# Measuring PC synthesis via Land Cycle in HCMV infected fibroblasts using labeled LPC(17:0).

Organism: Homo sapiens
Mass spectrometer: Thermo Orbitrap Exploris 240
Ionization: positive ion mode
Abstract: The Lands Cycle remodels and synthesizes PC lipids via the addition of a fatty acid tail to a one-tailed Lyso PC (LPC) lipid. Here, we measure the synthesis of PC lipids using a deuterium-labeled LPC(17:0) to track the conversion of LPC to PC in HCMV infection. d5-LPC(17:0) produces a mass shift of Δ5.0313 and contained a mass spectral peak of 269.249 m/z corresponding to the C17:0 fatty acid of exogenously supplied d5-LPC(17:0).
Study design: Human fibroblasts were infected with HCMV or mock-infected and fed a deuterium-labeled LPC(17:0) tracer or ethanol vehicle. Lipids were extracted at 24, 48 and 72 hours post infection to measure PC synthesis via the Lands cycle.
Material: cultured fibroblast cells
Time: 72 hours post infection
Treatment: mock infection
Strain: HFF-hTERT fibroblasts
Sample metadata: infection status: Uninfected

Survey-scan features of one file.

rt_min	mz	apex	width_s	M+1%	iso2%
7.65	804.550	2.8e5	13	-	-
7.67	771.636	5.8e5	4	-	-
7.68	893.559	7.3e5	10	-	-
7.68	821.586	5.1e5	10	-	-
7.69	770.507	6.6e5	4	-	-
7.69	624.640	4.7e5	3	-	-
7.69	756.589	4.6e5	10	-	-
7.69	839.561	2.6e5	4	-	-
7.69	1485.105	2.6e5	5	-	-
7.71	1486.119	5.3e5	5	95	-
7.71	1514.143	3.2e5	5	-	-
7.72	561.524	7.8e5	5	43	-
7.72	1404.079	7.6e5	4	90	57
7.72	635.464	7.5e5	4	53	-
7.72	1200.776	7.0e5	4	55	-
7.72	1428.078	6.9e5	3	95	-
7.72	733.593	6.9e5	7	-	-
7.72	1512.133	6.6e5	5	-	-
7.72	1151.813	6.4e5	5	-	-
7.72	1510.119	6.2e5	3	-	-
7.72	1173.745	5.9e5	4	-	-
7.72	1462.121	5.9e5	5	90	-
7.72	696.613	5.1e5	6	-	-
7.72	756.634	4.7e5	5	-	-
7.72	732.609	3.9e5	6	-	-
7.72	821.083	3.8e5	9	-	-
7.72	1535.121	3.7e5	4	-	-
7.73	764.558	8.2e5	9	-	-
7.73	740.498	5.7e5	3	-	-
7.73	1426.060	4.5e5	4	-	-
7.73	781.555	3.3e5	16	-	-
7.75	780.589	4.9e5	22	-	-
7.75	624.655	1.8e5	6	-	-
7.76	858.597	5.7e5	17	-	-
7.76	636.592	3.7e5	6	-	-
7.76	864.571	3.6e5	21	79	-
7.76	900.568	2.7e5	10	-	-
7.76	1472.104	2.5e5	6	113	-
7.77	814.532	5.8e5	4	-	-
7.77	844.605	5.5e5	21	-	-
7.77	757.593	2.9e5	11	-	-
7.77	1454.093	2.4e5	5	-	-
7.77	1539.155	2.2e5	7	-	-
7.77	381.167	1.9e5	5	-	-
7.79	894.562	2.7e5	5	-	-
7.79	483.271	2.4e5	6	-	-
7.79	782.650	2.3e5	6	-	-
7.80	781.618	7.1e5	6	48	-
7.80	804.632	4.3e5	5	-	-
7.80	859.600	3.6e5	14	-	-
7.80	722.560	2.4e5	4	-	-
7.80	680.480	2.1e5	6	-	-
7.80	616.463	1.4e5	6	-	-
7.81	1110.786	3.8e5	3	68	-
7.81	834.522	3.7e5	17	-	-
7.81	587.539	2.8e5	5	-	-
7.81	690.542	2.6e5	17	-	-
7.81	886.630	2.3e5	12	-	-
7.83	820.522	5.1e5	3	46	-
7.83	1160.801	4.9e5	4	66	-
7.83	1528.110	2.4e5	8	-	-
7.83	1456.106	2.3e5	3	-	-
7.83	814.514	2.3e5	3	-	-
7.83	828.573	2.0e5	6	-	-
7.83	766.514	2.0e5	3	-	-
7.83	1515.154	1.8e5	4	-	-
7.83	572.436	1.5e5	6	-	-
7.84	762.541	3.7e5	4	-	-
7.85	600.519	6.5e5	12	34	-
7.85	531.445	3.9e5	18	-	-
7.85	251.164	2.2e5	5	-	-
7.87	569.477	6.1e5	6	45	-
7.87	790.514	3.9e5	6	-	-
7.87	1480.109	2.8e5	6	-	-
7.87	1154.973	2.8e5	3	-	-
7.87	526.316	2.6e5	7	-	-
7.87	806.604	2.2e5	10	-	-
7.88	968.699	8.1e5	4	58	-
7.88	592.547	6.1e5	3	-	-
7.88	611.539	4.3e5	5	-	-
7.88	1357.912	4.2e5	4	-	-
7.88	1504.110	4.0e5	6	137	62
7.88	718.538	3.1e5	11	-	-
7.88	454.397	2.7e5	14	-	-
7.88	398.363	2.3e5	17	-	-
7.88	806.649	2.3e5	4	-	-
7.89	1144.767	8.1e5	5	59	-
7.89	808.637	7.4e5	10	-	-
7.89	667.671	6.0e5	4	-	-
7.89	209.117	5.8e5	15	-	-
7.89	1532.163	4.2e5	4	84	-
7.89	1544.099	3.6e5	5	84	-
7.89	1475.124	3.5e5	5	-	-
7.89	1534.116	2.6e5	6	-	-
7.89	815.535	2.4e5	5	-	-
7.89	464.264	1.8e5	16	-	-
7.91	784.524	7.2e5	6	52	-
7.91	772.610	5.6e5	9	-	-
7.91	609.592	4.2e5	3	-	-
7.91	1558.176	3.9e5	5	-	-
